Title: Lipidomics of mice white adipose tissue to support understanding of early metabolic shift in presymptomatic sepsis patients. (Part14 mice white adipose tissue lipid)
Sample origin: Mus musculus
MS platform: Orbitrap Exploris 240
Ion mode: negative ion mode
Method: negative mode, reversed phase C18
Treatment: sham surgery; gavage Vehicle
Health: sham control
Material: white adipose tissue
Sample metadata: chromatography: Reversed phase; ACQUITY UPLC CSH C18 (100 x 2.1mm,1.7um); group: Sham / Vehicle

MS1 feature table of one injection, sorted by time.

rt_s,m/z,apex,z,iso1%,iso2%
191,321.210,1.5e5,-,-,-
191,759.501,1.5e5,-,-,-
191,1004.405,1.4e5,-,-,-
191,921.541,1.3e5,-,-,-
191,716.142,1.3e5,-,-,-
191,248.960,1.3e5,-,-,-
191,384.874,1.3e5,-,-,-
191,821.115,1.2e5,-,-,-
192,235.926,6.6e5,-,-,-
192,541.164,3.4e5,-,-,-
192,456.861,2.2e5,-,-,-
192,446.845,1.9e5,-,-,-
192,1172.667,1.9e5,-,-,-
192,608.151,1.8e5,-,-,-
192,765.435,1.8e5,-,-,-
192,522.195,1.7e5,-,-,-
192,310.870,1.6e5,-,-,-
192,679.473,1.5e5,1,65,-
192,356.924,1.3e5,-,-,-
192,440.888,5.3e5,-,-,-
192,597.079,4.3e5,1,53,45
192,248.900,3.0e5,-,-,-
192,646.427,2.0e5,1,46,-
192,417.112,2.0e5,-,-,-
192,519.103,1.9e5,-,-,-
192,777.071,1.5e5,-,-,-
192,602.134,1.4e5,-,-,-
193,443.223,3.8e5,-,-,-
193,299.027,3.6e5,-,-,-
193,371.066,3.3e5,-,-,-
193,415.115,1.5e5,-,-,-
193,669.120,1.5e5,-,-,-
193,455.318,1.4e5,-,-,-
193,231.918,1.4e5,-,-,-
193,728.444,1.3e5,-,-,-
194,452.119,5.4e5,-,-,-
194,486.159,4.6e5,-,-,-
194,454.115,3.2e5,-,-,-
194,480.170,2.6e5,-,-,-
194,225.897,2.4e5,-,-,-
194,502.101,2.4e5,1,27,-
194,462.147,2.2e5,-,-,-
194,229.874,1.2e5,-,-,-
194,415.228,1.2e5,-,-,-
194,410.176,2.7e5,-,-,-
194,400.148,2.0e5,-,-,-
194,505.172,1.7e5,-,-,-
194,738.388,1.2e5,-,-,-
195,463.095,7.6e5,1,48,27
195,522.135,5.1e5,1,26,-
196,1224.274,9.5e5,-,-,-
196,1223.272,7.7e5,-,-,-
196,1226.270,5.8e5,1,67,-
196,665.137,5.6e5,-,-,-
196,593.122,5.4e5,1,59,29
196,203.074,3.2e5,-,-,-
196,589.070,2.4e5,-,-,-
196,637.130,2.1e5,-,-,-
196,504.135,1.5e5,-,-,-
196,575.107,8.5e5,1,36,-
196,203.087,7.9e5,-,-,-
196,888.355,3.0e5,1,42,-
196,1203.186,2.8e5,-,-,-
196,570.087,2.8e5,-,-,-
196,1200.193,2.7e5,1,107,-
196,502.859,1.8e5,-,-,-
196,321.904,1.5e5,-,-,-
197,598.130,8.6e5,1,57,41
197,607.137,7.9e5,1,46,33
197,1124.187,7.0e5,1,103,106
197,668.032,6.6e5,1,51,-
197,693.034,4.5e5,1,46,-
197,461.116,4.5e5,-,-,-
197,730.039,4.2e5,1,40,27
197,491.090,3.5e5,1,48,-
197,887.354,3.1e5,-,-,-
197,625.030,2.6e5,-,-,-
197,623.109,1.9e5,-,-,-
197,227.491,1.7e5,-,-,-
197,694.110,1.5e5,-,-,-
197,683.005,1.5e5,-,-,-
197,701.083,1.3e5,-,-,-
198,906.278,5.9e5,1,74,86
198,720.010,4.7e5,1,65,70
198,678.062,4.5e5,1,47,-
198,916.307,4.3e5,1,71,51
198,658.004,2.6e5,-,-,-
198,625.105,2.0e5,-,-,-
198,697.048,1.9e5,-,-,-
198,649.131,1.0e6,1,50,-
198,748.045,3.9e5,1,44,-
198,848.059,2.2e5,1,83,102
199,744.047,9.7e5,1,69,79
199,736.017,7.9e5,1,51,50
199,734.018,7.0e5,1,53,-
199,754.075,5.3e5,1,63,44
200,224.027,3.0e5,-,-,-
200,645.130,2.4e5,-,-,-
200,502.138,2.0e5,1,31,-
200,596.101,1.7e5,-,-,-
200,597.102,1.3e5,-,-,-
200,745.117,5.2e5,1,67,59
200,256.955,3.8e5,-,-,-
200,655.067,2.7e5,1,57,53
200,229.921,2.7e5,-,-,-
201,297.047,8.3e5,-,-,-
201,219.845,6.4e5,-,-,-
201,468.106,6.1e5,1,21,88
201,803.105,5.1e5,1,69,61
201,210.950,4.4e5,-,-,-
201,215.868,4.0e5,-,-,-
201,205.840,4.0e5,-,-,-
201,217.866,2.6e5,-,-,-
201,221.889,2.2e5,-,-,-
201,472.099,2.1e5,-,-,-
201,229.874,1.9e5,-,-,-
201,298.047,1.9e5,-,-,-
201,777.071,1.7e5,-,-,-
201,478.134,1.7e5,-,-,-
201,416.074,1.6e5,1,40,79
201,505.052,1.5e5,1,50,-
201,257.819,1.5e5,-,-,-
201,255.822,1.4e5,-,-,-
201,299.044,1.3e5,-,-,-
202,821.116,9.2e5,1,81,62
202,584.138,4.9e5,1,40,-
202,221.842,4.1e5,-,-,-
202,219.892,2.5e5,-,-,-
202,523.060,1.9e5,-,-,-
202,371.066,1.9e5,-,-,-
202,730.085,1.3e5,-,-,-
202,707.076,5.3e5,1,59,76
202,816.021,2.8e5,1,56,43
202,493.242,2.6e5,-,-,-
202,735.097,2.5e5,-,-,-
202,736.096,1.9e5,-,-,-
202,833.074,1.9e5,1,56,49
202,299.002,1.8e5,-,-,-
202,231.917,1.6e5,-,-,-
202,492.109,1.4e5,-,-,-
202,512.166,1.3e5,-,-,-
203,805.992,6.7e5,1,64,85
203,795.963,5.6e5,1,57,105
203,787.068,4.4e5,-,-,-
203,788.071,3.8e5,1,80,45
203,935.108,1.7e5,1,65,54
203,263.889,1.3e5,-,-,-
205,672.026,3.3e5,1,50,-
205,671.029,2.7e5,-,-,-
205,653.102,1.7e5,-,-,-
206,621.111,7.7e5,1,45,30
206,630.007,5.2e5,1,49,79
206,640.036,5.0e5,1,45,60
206,207.837,4.2e5,-,-,-
206,661.997,2.3e5,-,-,-
206,650.066,1.5e5,-,-,-
207,634.002,1.9e5,-,-,-
207,754.075,8.0e5,1,55,-
207,645.130,2.2e5,1,38,-
207,373.045,2.0e5,-,-,-
208,769.032,4.8e5,1,51,48
208,297.047,3.9e5,-,-,-
208,1274.198,3.4e5,1,86,-
208,815.014,2.2e5,-,-,-
208,670.116,2.1e5,-,-,-
208,683.135,1.9e5,-,-,-
208,956.261,1.8e5,-,-,-
208,771.976,1.5e5,-,-,-
209,203.087,1.0e6,-,-,-
209,593.122,7.3e5,-,-,-
209,759.004,6.4e5,1,53,69
209,589.070,5.2e5,1,45,37
209,796.010,3.2e5,1,52,88
209,639.127,3.0e5,-,-,-
209,701.025,2.9e5,-,-,-
209,1225.270,2.9e5,-,-,-
209,203.074,2.9e5,-,-,-
209,595.100,2.5e5,1,53,90
209,824.042,2.4e5,-,-,-
209,699.107,2.4e5,1,49,84
209,702.025,2.3e5,-,-,-
209,770.107,2.2e5,-,-,-
209,703.025,2.2e5,-,-,-
209,684.135,2.1e5,-,-,-
209,640.128,2.1e5,-,-,-
209,771.109,2.0e5,-,-,-
209,816.012,2.0e5,1,55,-
209,806.038,1.9e5,1,75,73
209,795.089,1.9e5,1,75,-
209,762.076,1.7e5,-,-,-
209,937.334,1.7e5,-,-,-
209,775.969,1.7e5,-,-,-
209,741.153,1.7e5,-,-,-
209,696.149,1.7e5,-,-,-
209,772.109,1.6e5,1,67,-
209,227.493,1.5e5,-,-,-
209,763.075,1.4e5,-,-,-
209,743.144,1.3e5,-,-,-
209,777.084,1.3e5,-,-,-
209,449.043,1.3e5,-,-,-
